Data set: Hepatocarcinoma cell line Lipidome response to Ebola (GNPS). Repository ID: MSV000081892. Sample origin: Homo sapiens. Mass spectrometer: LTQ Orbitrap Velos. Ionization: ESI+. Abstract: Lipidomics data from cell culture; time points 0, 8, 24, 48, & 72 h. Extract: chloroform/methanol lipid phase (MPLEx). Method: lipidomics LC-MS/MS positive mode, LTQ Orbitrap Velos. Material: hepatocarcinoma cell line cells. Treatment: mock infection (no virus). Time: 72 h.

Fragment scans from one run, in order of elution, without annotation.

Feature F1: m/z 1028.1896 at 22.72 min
147.066 23
149.045 96
221.085 47
225.043 22
400.983 20
460.950 20
536.968 23
594.939 19
596.935 38
656.900 24
728.925 21
729.923 32
730.923 100
744.969 25

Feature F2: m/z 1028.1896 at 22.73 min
906.190 4
907.111 27
995.102 100
1010.585 4
1011.226 12

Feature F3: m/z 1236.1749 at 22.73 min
818.683 36
831.109 100
831.931 61
838.086 22
844.418 33
894.251 15
923.132 31
935.869 12
1100.250 34
1114.259 34
1188.197 54
1202.462 17
1204.218 47
1220.271 25

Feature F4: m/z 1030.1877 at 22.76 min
908.289 9
909.096 31
996.583 26
997.208 100
1012.496 5
1013.182 18

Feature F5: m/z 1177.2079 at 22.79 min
953.141 6
966.203 6
967.222 14
1041.213 52
1054.253 13
1055.172 23
1071.416 5
1129.082 48
1143.160 100
1144.385 6
1145.271 9
1159.698 5
1160.562 5
1161.220 25

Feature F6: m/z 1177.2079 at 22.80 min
863.952 5
878.058 5
952.012 13
966.167 14
1038.881 8
1040.134 50
1054.123 32
1070.247 6
1128.116 74
1141.000 12
1142.131 100
1144.219 16
1159.340 9
1160.171 35

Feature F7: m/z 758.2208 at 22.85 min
147.066 13
149.045 71
221.085 51
225.043 34
239.095 19
281.051 100
285.010 15
299.062 92
341.018 74
344.977 22
355.071 51
359.029 69
415.037 64
429.089 19

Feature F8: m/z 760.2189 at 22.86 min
149.045 94
221.084 58
225.043 38
281.051 100
282.052 40
283.049 44
299.062 82
301.059 40
341.018 56
343.016 38
355.070 36
359.029 51
361.027 36
417.036 46

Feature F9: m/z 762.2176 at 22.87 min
149.045 100
151.042 31
184.073 75
221.084 44
281.051 68
282.051 51
283.049 72
299.062 54
300.062 41
301.059 70
343.015 59
357.068 41
361.026 51
417.035 51

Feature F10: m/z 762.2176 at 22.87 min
281.064 72
282.060 56
283.020 96
284.002 33
301.040 22
430.098 26
431.078 61
432.081 38
433.074 33
504.122 37
505.124 100
506.127 86
507.096 81
638.629 25

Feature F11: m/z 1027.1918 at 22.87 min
819.163 5
906.214 4
907.146 30
995.153 100
1011.215 16

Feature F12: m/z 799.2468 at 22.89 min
184.095 100
657.689 20
658.699 6
781.784 16

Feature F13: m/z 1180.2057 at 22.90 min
954.210 12
955.146 8
968.231 12
969.218 13
1041.689 9
1042.453 18
1043.194 42
1057.300 13
1073.399 13
1131.071 52
1144.057 7
1144.771 11
1145.405 100
1163.417 11

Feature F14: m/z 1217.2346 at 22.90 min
346.026 51
489.297 62
789.878 87
795.591 48
806.066 55
819.454 55
821.833 68
851.715 46
910.797 100
1132.702 52
1146.785 53
1158.066 60
1181.569 47
1199.686 91

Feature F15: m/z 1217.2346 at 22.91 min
601.982 25
827.620 39
831.488 49
892.357 24
960.798 25
1010.273 47
1014.053 30
1016.603 27
1074.786 28
1157.021 36
1158.661 53
1181.220 24
1198.874 100
1199.665 27

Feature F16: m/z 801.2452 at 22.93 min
184.062 100
185.012 16
782.840 14
783.869 6

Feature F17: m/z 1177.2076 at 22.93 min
744.986 5
952.121 8
953.093 11
966.075 9
967.421 4
1040.199 8
1041.092 65
1055.145 18
1071.275 21
1129.125 60
1143.118 100
1143.841 10
1145.271 11
1161.169 10

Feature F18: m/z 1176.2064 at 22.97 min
878.207 6
952.140 9
965.483 6
966.272 7
1039.568 8
1040.344 40
1053.701 7
1054.423 16
1128.096 26
1142.239 100
1144.396 11
1160.267 25

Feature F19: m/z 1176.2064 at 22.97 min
683.187 6
831.174 5
877.271 8
951.225 13
965.234 22
1039.220 69
1053.223 30
1055.518 6
1069.189 13
1127.235 51
1141.173 100
1141.857 7
1143.318 14
1159.235 12

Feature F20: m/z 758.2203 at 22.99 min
147.065 11
149.045 72
221.084 54
225.043 32
239.095 16
281.051 100
285.009 16
299.062 88
341.018 70
344.976 19
355.070 52
359.028 70
415.037 60
429.089 18

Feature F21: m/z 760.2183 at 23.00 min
149.045 100
221.084 59
225.043 38
281.051 91
283.048 46
299.062 89
300.062 35
301.059 42
341.017 46
343.015 44
359.028 56
361.026 47
415.037 36
417.035 48

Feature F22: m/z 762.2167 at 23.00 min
149.045 68
184.073 100
221.085 32
223.081 29
281.051 49
283.048 57
299.061 37
300.062 27
301.059 48
343.015 43
357.068 36
361.026 53
417.034 38
638.585 27

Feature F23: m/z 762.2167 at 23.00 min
184.074 28
281.093 65
282.053 54
283.073 100
284.121 30
285.067 22
431.136 65
432.193 27
433.135 42
504.210 29
505.148 97
506.169 69
507.137 91
638.700 66

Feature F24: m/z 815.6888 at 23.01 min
184.065 100
185.079 26
186.037 8
797.824 14

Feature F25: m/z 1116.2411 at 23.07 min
832.359 8
892.241 5
905.071 7
906.222 16
980.298 12
993.094 16
994.236 100
1009.352 15
1010.295 50
1068.259 31
1082.384 12
1084.461 8
1099.751 10
1100.519 12

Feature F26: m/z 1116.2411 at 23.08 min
831.185 5
891.196 6
905.073 24
979.145 21
993.173 100
1009.165 63
1067.235 28
1080.659 5
1081.345 10
1083.316 6
1097.956 4
1099.123 25

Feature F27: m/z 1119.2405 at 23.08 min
908.244 15
982.350 22
994.540 10
995.420 23
996.282 100
1010.486 9
1011.386 16
1012.313 51
1069.815 7
1070.438 30
1084.453 14
1086.451 7
1101.256 6
1102.275 33

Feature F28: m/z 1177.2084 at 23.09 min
763.871 23
834.046 20
968.134 43
1038.798 17
1042.183 62
1056.118 46
1119.906 28
1121.269 24
1129.401 48
1130.298 78
1144.279 62
1145.957 31
1161.043 65
1162.312 100

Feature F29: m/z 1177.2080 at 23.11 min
565.118 27
737.549 39
867.840 32
921.522 26
953.339 71
1040.482 26
1041.313 88
1068.127 58
1071.472 90
1119.025 91
1129.186 29
1143.364 45
1160.567 42
1161.387 100

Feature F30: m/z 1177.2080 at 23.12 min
835.688 19
843.729 19
846.880 19
952.253 25
969.696 28
1007.761 19
1040.264 29
1053.953 57
1070.154 29
1119.967 30
1128.390 63
1142.139 20
1149.208 20
1160.328 100

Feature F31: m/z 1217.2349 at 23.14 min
573.429 68
641.258 92
661.699 68
812.276 77
813.767 74
882.437 59
1042.231 77
1099.949 80
1118.000 64
1130.355 78
1158.198 100
1160.267 67
1179.022 94
1186.665 66

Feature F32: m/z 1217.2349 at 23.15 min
759.341 50
790.344 47
836.665 35
862.680 34
866.553 43
926.087 33
956.872 41
967.137 40
1055.205 42
1126.018 35
1156.960 43
1159.028 56
1199.039 100
1200.138 80

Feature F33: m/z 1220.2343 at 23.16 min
783.692 41
809.695 25
813.805 53
819.716 100
821.500 36
826.807 29
963.848 21
1128.448 17
1135.134 46
1135.880 18
1138.572 21
1160.008 29
1166.373 25
1183.937 20

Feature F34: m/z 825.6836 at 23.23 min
184.062 100
684.600 13
764.840 8
765.723 75
766.680 53
807.776 19

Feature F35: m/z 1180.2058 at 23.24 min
657.732 43
780.336 35
809.819 38
928.786 37
1057.552 100
1079.940 75
1091.311 53
1091.916 41
1095.464 45
1120.700 44
1121.798 60
1122.957 46
1162.485 57
1163.308 45

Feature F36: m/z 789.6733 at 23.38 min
184.064 100
185.024 16
770.713 19
771.729 6

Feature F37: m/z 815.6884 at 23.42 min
184.047 100
185.070 27
186.057 10
797.772 28

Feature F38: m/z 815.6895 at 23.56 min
184.007 100
185.047 24
186.089 8
797.706 28

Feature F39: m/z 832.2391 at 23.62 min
149.045 32
221.085 44
225.043 18
239.095 18
266.999 8
281.051 42
285.010 23
299.062 38
341.018 24
344.977 9
355.070 100
359.029 21
400.985 12
415.037 24

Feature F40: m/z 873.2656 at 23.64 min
688.603 7
689.664 14
690.795 9
731.753 100
732.697 55
749.790 8
813.620 61
814.699 24
829.630 100
830.733 63
844.000 8
854.812 5
855.681 14
856.715 6

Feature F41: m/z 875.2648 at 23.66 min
506.356 26
575.559 53
597.495 29
613.381 32
671.563 25
692.451 23
811.734 38
815.658 100
816.840 58
831.791 37
845.283 62
845.938 60
857.033 25
860.812 32

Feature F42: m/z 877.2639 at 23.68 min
577.524 9
603.706 10
637.460 17
693.842 15
694.677 34
735.764 100
736.807 44
817.737 31
818.740 99
837.893 44
838.936 30
847.113 19
859.125 16
859.890 21

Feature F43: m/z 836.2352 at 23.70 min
149.045 61
221.084 65
223.081 30
281.051 41
283.048 33
299.061 31
301.059 34
355.070 65
356.070 53
357.067 100
358.068 41
359.064 28
417.036 26
652.600 51

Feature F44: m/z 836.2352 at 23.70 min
281.012 18
282.114 12
283.088 18
355.045 47
356.102 45
357.075 100
358.053 37
359.027 28
431.067 10
433.194 10
505.139 17
776.657 51
777.663 22
806.270 10

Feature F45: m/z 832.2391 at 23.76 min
149.045 32
221.084 47
225.043 19
239.095 16
266.999 8
281.051 41
285.010 24
299.062 38
341.018 22
344.976 9
355.070 100
359.028 21
400.985 12
415.037 24

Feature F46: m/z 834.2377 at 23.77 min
149.045 62
221.084 68
225.043 34
239.095 23
281.051 55
283.050 20
285.010 27
299.062 52
355.070 100
356.071 49
357.067 78
359.029 24
415.037 21
417.035 19

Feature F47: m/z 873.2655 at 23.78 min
687.895 29
689.595 53
690.604 58
731.721 24
732.958 32
813.738 100
814.693 65
829.808 42
830.730 25
842.750 23
843.931 28
854.927 47
855.927 55
856.765 29

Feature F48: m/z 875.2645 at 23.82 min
542.331 6
576.412 5
601.620 5
691.625 10
692.702 19
778.840 7
814.983 17
815.695 100
816.670 95
817.322 7
835.836 11
845.163 12
856.757 16
857.860 8

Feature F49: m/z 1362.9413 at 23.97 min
762.757 39
796.692 67
821.624 47
824.804 58
843.517 52
846.938 46
865.278 45
1045.769 39
1105.045 67
1342.279 100
1344.421 47
1345.186 98
1346.216 60
1347.361 63

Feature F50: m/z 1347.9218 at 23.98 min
547.470 34
548.494 100
549.581 65
564.399 30
618.446 26
797.509 39
824.767 64
1073.258 39
1092.979 28
1104.803 39
1181.561 46
1285.330 29
1288.355 33
1329.430 65

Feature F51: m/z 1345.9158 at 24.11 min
519.453 28
547.433 100
565.180 36
575.308 23
797.503 36
819.666 20
823.447 30
824.355 26
825.577 23
1218.731 30
1285.963 32
1316.203 27
1327.875 35
1328.952 24

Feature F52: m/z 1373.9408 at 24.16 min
565.303 38
809.281 39
821.468 70
835.555 58
1173.863 35
1218.072 39
1252.260 100
1253.231 43
1312.665 43
1313.967 45
1340.105 89
1341.138 74
1344.137 45
1355.793 49

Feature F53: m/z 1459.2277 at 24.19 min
842.614 44
843.504 71
867.663 68
868.612 91
869.480 86
887.638 71
894.633 78
895.628 100
1179.972 69
1205.663 97
1206.286 47
1249.081 43
1337.251 46
1442.135 51

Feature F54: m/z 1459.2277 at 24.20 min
867.604 20
868.547 15
1160.183 15
1204.870 13
1234.267 18
1248.329 48
1321.362 12
1322.316 36
1335.598 40
1336.417 100
1352.188 33
1410.361 31
1423.685 17
1424.386 38

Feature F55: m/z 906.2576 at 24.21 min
149.045 46
221.085 65
225.043 40
239.095 23
266.999 9
281.051 46
285.010 31
299.062 40
341.018 71
355.070 100
359.029 70
400.985 18
415.037 20
429.089 33

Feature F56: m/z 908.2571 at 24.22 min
149.045 76
221.085 94
225.043 55
239.095 37
281.051 52
285.010 37
299.062 50
341.018 74
343.016 40
355.070 100
356.071 49
357.068 53
359.029 73
360.029 35

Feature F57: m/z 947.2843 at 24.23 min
662.454 25
685.608 22
704.911 29
794.534 29
864.837 100
883.727 23
886.701 40
887.793 43
888.763 35
889.716 24
911.643 27
928.872 67
929.794 81
930.706 23

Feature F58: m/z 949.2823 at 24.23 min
580.449 5
619.619 5
732.561 6
846.693 5
863.825 100
864.930 50
865.960 5
866.917 5
888.940 13
891.121 8
913.025 7
913.910 8
930.931 7
932.041 13

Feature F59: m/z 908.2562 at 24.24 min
149.045 88
221.084 86
223.081 44
225.043 65
239.095 44
281.051 45
341.018 55
343.016 72
355.070 64
356.071 62
357.068 100
359.030 57
360.029 40
361.027 66

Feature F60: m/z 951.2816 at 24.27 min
572.465 32
645.439 22
675.638 24
804.865 22
815.876 21
827.004 21
863.033 47
865.925 100
866.854 60
891.130 53
892.661 37
893.850 40
910.966 28
935.141 28

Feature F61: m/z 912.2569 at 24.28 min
149.045 100
221.083 81
223.080 85
357.065 68
514.813 66

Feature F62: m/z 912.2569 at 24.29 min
343.025 27
344.046 14
355.077 22
356.073 29
357.076 58
358.080 39
359.077 31
429.082 25
430.137 46
431.120 100
432.104 89
433.073 83
434.070 28
895.109 15

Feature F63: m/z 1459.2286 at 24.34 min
847.941 26
860.548 15
867.600 14
898.683 13
939.393 15
1147.196 16
1175.396 19
1235.253 39
1249.365 18
1323.456 56
1337.457 41
1403.392 15
1411.375 100
1424.383 14

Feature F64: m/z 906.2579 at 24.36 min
149.045 47
221.084 71
225.043 40
239.095 26
266.999 11
281.051 44
285.010 30
299.062 41
341.018 75
355.070 100
359.029 70
400.985 21
415.037 19
429.089 29

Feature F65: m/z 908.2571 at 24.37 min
149.045 77
221.084 100
225.043 63
281.051 59
285.010 47
299.062 63
341.018 88
342.017 46
343.017 47
355.070 89
356.071 45
357.067 64
359.029 79
360.029 43

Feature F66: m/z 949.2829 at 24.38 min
564.684 20
601.642 21
650.517 18
651.191 30
817.824 62
838.032 96
838.914 39
863.963 100
864.911 58
900.107 18
913.872 22
923.082 20
930.806 29
932.921 18

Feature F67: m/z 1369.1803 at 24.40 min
200.056 5
274.969 100
351.980 5
472.661 6
521.457 37
547.471 8
549.487 8
575.503 46
654.606 6
814.076 5
831.197 5
883.568 5
1179.187 6
1323.627 5

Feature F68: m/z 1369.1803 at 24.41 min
521.470 8
575.560 12
795.499 28
821.563 8
823.428 8
849.564 32
1161.175 9
1248.432 8
1249.208 26
1337.156 100
1353.191 5

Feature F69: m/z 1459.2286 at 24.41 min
1160.053 24
1233.949 42
1247.212 11
1248.213 53
1262.151 14
1321.387 20
1322.211 42
1335.354 30
1336.179 100
1352.225 29
1410.151 46
1424.443 13
1426.242 12
1442.192 16

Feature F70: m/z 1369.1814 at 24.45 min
1160.156 8
1247.435 12
1248.105 36
1335.441 15
1336.123 100
1352.169 7

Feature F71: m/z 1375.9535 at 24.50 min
547.608 28
548.540 27
549.643 23
575.598 61
576.707 100
577.613 58
815.730 25
1287.804 26
1302.307 33
1318.280 25
1332.308 28
1342.074 70
1343.141 96
1358.237 33

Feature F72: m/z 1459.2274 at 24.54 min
574.426 24
841.454 43
867.475 73
869.488 100
887.488 17
895.587 22
1147.173 23
1179.903 45
1205.793 33
1249.136 23
1323.092 41
1337.287 23
1411.188 41
1425.314 34

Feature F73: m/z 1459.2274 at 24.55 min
573.553 20
575.554 20
885.604 21
1160.042 24
1234.150 36
1247.106 26
1248.192 55
1321.108 28
1322.104 84
1335.442 42
1336.188 100
1409.331 25
1410.209 42
1424.250 52

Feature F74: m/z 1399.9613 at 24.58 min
547.513 32
548.518 34
573.576 33
575.576 66
821.618 36
822.665 95
823.573 78
850.718 70
851.659 84
852.589 100
1188.074 61
1189.230 55
1276.272 79
1292.500 44

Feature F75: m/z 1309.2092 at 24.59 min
1100.167 15
1114.214 7
1187.261 9
1188.223 38
1276.162 100
1291.679 5
1292.340 11

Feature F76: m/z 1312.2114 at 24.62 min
1029.204 5
1101.187 4
1102.300 6
1103.187 13
1117.090 8
1188.926 7
1190.094 20
1191.139 59
1205.274 6
1278.362 22
1279.179 100
1294.336 5
1295.193 30

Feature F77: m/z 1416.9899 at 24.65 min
565.301 37
575.585 57
843.661 92
849.599 42
851.628 50
852.732 63
869.927 32
1163.249 43
1219.889 33
1372.186 35
1373.400 35
1395.521 41
1396.197 100
1399.648 39

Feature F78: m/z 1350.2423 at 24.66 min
754.339 36
902.137 58
934.362 38
967.361 100
1075.930 38
1118.955 31
1152.124 49
1162.882 41
1235.040 61
1303.055 52
1308.045 46
1309.299 49
1326.070 36
1334.007 32

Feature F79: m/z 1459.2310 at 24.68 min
575.448 22
841.574 55
867.505 100
869.532 83
885.584 38
895.524 36
913.598 27
1161.270 22
1177.491 25
1179.861 36
1205.795 58
1235.130 24
1249.194 29
1337.111 28

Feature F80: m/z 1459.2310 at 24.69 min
573.561 13
575.647 13
867.236 15
885.669 14
1160.152 11
1234.260 15
1247.352 15
1248.195 36
1322.227 31
1335.191 13
1336.248 100
1352.319 21
1410.311 21
1424.230 25

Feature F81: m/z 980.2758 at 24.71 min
149.045 86
221.084 95
225.043 63
239.095 38
281.051 100
285.010 36
299.062 90
341.018 88
344.977 20
355.070 100
359.029 90
400.985 19
415.037 52
429.089 26

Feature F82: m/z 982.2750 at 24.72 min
149.045 100
221.084 99
225.043 69
239.095 37
281.051 91
285.009 35
299.062 83
341.018 70
355.071 72
356.071 33
357.068 33
359.029 75
361.026 35
415.037 33

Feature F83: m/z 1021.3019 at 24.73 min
320.163 31
664.873 100
720.057 42
738.226 31
839.706 42
871.256 33
934.675 30
963.113 54
975.702 41
987.048 60
994.350 36
1004.292 36
1005.299 31
1007.353 64

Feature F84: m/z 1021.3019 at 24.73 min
615.348 14
629.461 14
637.461 19
663.748 100
719.909 30
731.711 13
743.385 16
755.862 14
893.950 15
958.906 23
960.760 29
962.267 55
1003.075 84
1003.903 30

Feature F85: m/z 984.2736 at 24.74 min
149.045 100
221.084 82
225.043 57
281.051 69
283.048 56
299.062 52
300.062 37
301.059 46
341.018 42
343.015 50
355.070 44
357.068 54
359.029 40
361.026 50

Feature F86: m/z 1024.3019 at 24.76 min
355.163 69
443.666 45
515.949 62
570.299 54
778.911 70
821.827 51
850.102 100
897.934 100
946.477 49
967.171 42
985.751 67
996.969 77
1005.478 44
1006.289 92

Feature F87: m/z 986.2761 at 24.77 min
281.078 43
282.045 38
283.062 74
284.051 32
357.149 53
358.092 33
359.081 32
430.134 42
431.136 100
432.108 78
433.153 75
505.188 62
506.194 67
507.128 80

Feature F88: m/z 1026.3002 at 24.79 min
269.079 23
281.028 100
285.063 14
299.064 16
341.099 37
355.194 60
415.162 29
429.022 63
503.087 11
937.879 11
965.479 15
966.564 32
1008.149 37
1008.957 12

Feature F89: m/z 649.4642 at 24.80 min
147.117 3
189.164 2
291.115 2
347.178 9
348.181 10
385.230 2
386.233 4
404.244 3
441.293 13
442.296 30
443.299 7
592.401 10
593.404 3
649.467 100

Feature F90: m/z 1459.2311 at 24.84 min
841.694 36
849.695 24
865.733 21
867.360 100
869.593 97
871.627 39
873.488 44
879.780 23
884.889 21
885.776 40
887.615 28
1206.024 40
1411.185 34
1425.498 30

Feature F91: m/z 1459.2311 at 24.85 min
869.255 14
872.511 11
885.588 14
1234.100 15
1247.202 12
1248.111 38
1262.102 21
1322.193 19
1335.225 16
1336.144 100
1352.224 17
1410.239 13
1423.593 17
1424.390 32
